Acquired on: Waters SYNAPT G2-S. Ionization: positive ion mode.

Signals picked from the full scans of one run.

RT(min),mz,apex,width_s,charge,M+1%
13.40,271.093,1.3e3,21,-,-
13.40,568.495,7.0e2,9,-,-
13.40,730.593,6.6e2,30,1,61
13.40,128.112,6.5e2,40,-,-
13.40,218.150,5.0e2,33,-,-
13.43,901.460,2.1e3,9,-,-
13.43,355.286,1.8e3,15,-,-
13.43,133.057,1.3e3,80,-,-
13.43,125.101,8.5e2,40,-,-
13.43,229.118,6.1e2,82,-,-
13.43,81.037,5.4e2,110,-,-
13.49,153.108,5.6e3,102,-,-
13.49,111.085,5.3e3,102,-,-
13.49,112.080,4.5e3,109,-,-
13.49,122.065,4.4e3,102,-,-
13.49,163.092,4.3e3,83,-,-
13.49,149.076,4.1e3,94,-,-
13.49,126.096,3.6e3,107,1,8
13.49,136.081,3.2e3,110,-,-
13.49,138.096,3.2e3,105,-,-
13.49,192.120,3.1e3,78,1,13
13.49,97.962,2.6e3,76,-,-
13.49,165.108,2.5e3,97,-,-
13.49,150.097,2.3e3,100,-,-
13.49,190.104,2.3e3,89,-,-
13.49,109.069,2.2e3,100,-,-
13.49,177.108,2.1e3,109,-,-
13.49,180.120,2.0e3,36,-,-
13.49,179.124,1.9e3,59,-,-
13.49,137.076,1.8e3,88,-,-
13.49,178.104,1.8e3,97,-,-
13.49,194.136,1.7e3,57,-,-
13.49,167.124,1.7e3,82,-,-
13.49,188.089,1.7e3,25,-,-
13.49,141.953,1.6e3,13,-,-
13.49,139.092,1.6e3,53,-,-
13.49,152.112,1.5e3,25,-,-
13.49,204.121,1.5e3,80,-,-
13.49,206.136,1.5e3,19,-,-
13.49,140.112,1.4e3,36,-,-
13.49,164.113,1.2e3,9,-,-
13.49,97.069,1.2e3,78,-,-
13.49,189.109,1.2e3,55,-,-
13.49,135.060,1.2e3,63,-,-
13.49,217.116,1.2e3,51,-,-
13.49,164.089,1.1e3,31,-,-
13.49,453.794,1.1e3,68,-,-
13.49,231.132,1.0e3,44,-,-
13.49,95.053,9.7e2,74,-,-
13.49,179.088,9.6e2,21,-,-
13.49,173.077,9.3e2,73,-,-
13.49,169.140,9.1e2,34,-,-
13.49,216.121,8.2e2,17,-,-
13.49,154.092,8.0e2,23,-,-
13.49,214.105,7.8e2,13,-,-
13.49,152.096,7.7e2,34,-,-
13.49,208.152,7.5e2,15,-,-
13.49,143.953,7.5e2,21,-,-
13.49,195.120,7.4e2,19,-,-
13.49,137.101,7.1e2,25,-,-
13.49,230.138,7.1e2,15,-,-
13.49,243.133,7.1e2,72,-,-
13.49,181.140,7.0e2,36,-,-
13.49,85.069,7.0e2,35,-,-
13.49,193.141,7.0e2,62,-,-
13.49,233.149,6.9e2,17,-,-
13.49,113.101,6.8e2,49,-,-
13.49,220.152,6.6e2,51,-,-
13.49,166.128,6.6e2,87,-,-
13.49,98.064,6.3e2,85,-,-
13.49,193.104,6.3e2,72,-,-
13.49,205.118,6.3e2,17,-,-
13.49,203.100,6.2e2,31,-,-
13.49,260.161,6.1e2,23,-,-
13.49,154.128,5.8e2,21,-,-
13.49,220.117,5.7e2,19,-,-
13.49,165.071,5.6e2,93,-,-
13.49,178.128,5.6e2,9,-,-
13.49,162.072,5.5e2,48,-,-
13.49,132.049,5.4e2,104,-,-
13.49,247.167,5.3e2,23,-,-
13.49,201.109,5.3e2,33,-,-
13.49,176.113,5.2e2,25,-,-
13.49,139.117,5.1e2,49,-,-
13.49,256.128,5.0e2,13,-,-
13.52,125.076,8.8e2,53,-,-
13.52,107.053,8.0e2,92,-,-
13.52,241.116,5.1e2,23,-,-
13.56,256.262,1.9e3,8,-,-
13.56,419.383,7.0e2,10,-,-
13.56,297.217,6.8e2,32,-,-
13.56,535.354,6.6e2,11,-,-
13.56,196.152,5.6e2,21,-,-
13.56,614.471,5.3e2,53,-,-
13.59,663.478,1.4e3,53,-,-
13.59,337.238,5.2e2,15,-,-
13.62,151.092,4.2e3,107,-,-
13.62,441.306,1.8e3,89,-,-
13.62,202.105,1.1e3,69,-,-
13.66,161.077,1.4e3,80,-,-
13.66,162.097,8.5e2,96,-,-
13.71,270.278,5.7e3,9,-,-
13.71,840.676,2.1e3,15,1,62
13.71,148.081,1.7e3,78,-,-
13.71,176.088,1.5e3,68,-,-
13.71,551.519,7.3e2,92,-,-
13.71,120.049,7.1e2,82,-,-
13.71,125.065,5.9e2,111,-,-
13.75,124.080,4.6e3,107,-,-
13.75,788.641,6.7e2,17,-,-
13.75,146.066,6.0e2,36,-,-
13.75,735.545,5.7e2,46,-,-
13.75,178.129,5.1e2,32,-,-
13.78,550.644,5.8e3,21,1,38
13.78,640.607,2.5e3,8,1,38
13.78,147.060,6.9e2,51,-,-
13.78,677.463,6.2e2,23,1,70
13.81,181.104,1.3e3,39,-,-
13.81,536.180,7.7e2,42,1,46
13.81,108.049,6.2e2,38,-,-
13.81,200.088,6.1e2,36,-,-
13.85,175.093,2.5e3,90,-,-
13.85,610.595,1.7e3,11,-,-
13.85,140.076,9.4e2,63,-,-
13.85,187.093,6.2e2,50,-,-
13.85,719.563,6.2e2,25,-,-
13.85,548.441,6.0e2,21,-,-
13.85,689.558,5.9e2,64,-,-
13.85,174.072,5.6e2,38,-,-
13.85,135.072,4.9e2,38,-,-
13.88,413.273,4.0e3,13,1,26
13.88,149.017,7.6e2,23,-,-
13.88,747.583,5.4e2,29,-,-
13.88,722.573,5.3e2,11,-,-
13.94,174.085,1.8e3,55,-,-
13.94,152.114,6.8e2,13,-,-
13.94,221.148,6.0e2,31,-,-
13.94,176.100,5.2e2,42,-,-
13.97,393.303,3.9e3,9,1,28
13.97,429.247,2.0e3,19,1,35
13.97,134.065,1.8e3,103,-,-
13.97,409.277,1.5e3,9,1,34
13.97,136.068,5.0e2,69,-,-
13.97,139.117,4.9e2,31,-,-
14.00,441.330,6.5e2,17,-,-
14.03,663.480,1.0e3,13,-,-
14.03,167.087,7.5e2,97,-,-
14.03,208.153,5.3e2,31,-,-
14.07,796.648,3.3e3,13,1,34
14.07,326.217,5.2e2,23,-,-
14.10,110.064,4.5e3,110,-,-
14.10,696.674,9.2e2,19,-,-
14.10,395.211,9.1e2,51,-,-
14.10,83.053,6.0e2,88,-,-
14.10,205.116,5.6e2,40,-,-
14.10,284.294,5.1e2,31,-,-
14.16,733.567,1.0e3,9,-,-
14.16,846.687,5.7e2,11,-,-
14.16,620.528,5.6e2,11,-,-
14.16,425.335,5.5e2,28,-,-
14.16,215.124,5.2e2,46,-,-
14.19,666.663,1.3e3,20,1,48
14.19,228.266,6.5e2,60,-,-
14.19,123.060,5.0e2,119,-,-
14.19,193.105,5.0e2,51,-,-
14.22,931.798,7.5e2,29,1,56
14.22,636.012,6.5e2,33,-,-
14.26,584.493,6.2e2,9,-,-
14.26,458.285,5.5e2,81,-,-
14.29,691.516,1.2e3,39,-,-
14.29,947.774,1.1e3,45,1,85
14.29,496.431,7.5e2,7,-,-
14.29,565.328,6.1e2,14,-,-
14.35,391.348,1.6e3,7,-,-
14.35,705.531,1.6e3,50,1,51
14.35,719.549,1.4e3,29,1,56
14.35,635.510,1.1e3,19,-,-
14.35,105.947,6.3e2,76,-,-
14.35,429.304,5.1e2,8,-,-
14.38,457.282,1.7e3,55,-,-
14.38,413.331,9.5e2,13,-,-
14.38,369.303,9.1e2,16,-,-
14.38,122.918,8.5e2,16,-,-
14.38,242.923,5.3e2,16,-,-
14.38,394.880,5.0e2,10,-,-
14.38,717.534,4.9e2,54,-,-
14.40,839.324,1.2e3,33,-,-
14.40,258.898,5.4e2,18,-,-
14.40,748.590,5.1e2,37,-,-
14.41,522.611,2.6e3,14,1,42
14.41,182.186,7.5e2,26,-,-
14.41,692.520,7.0e2,39,-,-
14.46,733.573,5.6e2,18,-,-
14.49,752.616,2.1e3,11,1,54
14.49,133.058,6.5e2,31,-,-
14.49,216.834,5.2e2,20,-,-
14.49,90.970,5.0e2,18,-,-
14.58,338.344,2.5e3,11,1,23
14.58,122.958,9.1e2,13,-,-
14.58,248.861,6.6e2,11,-,-
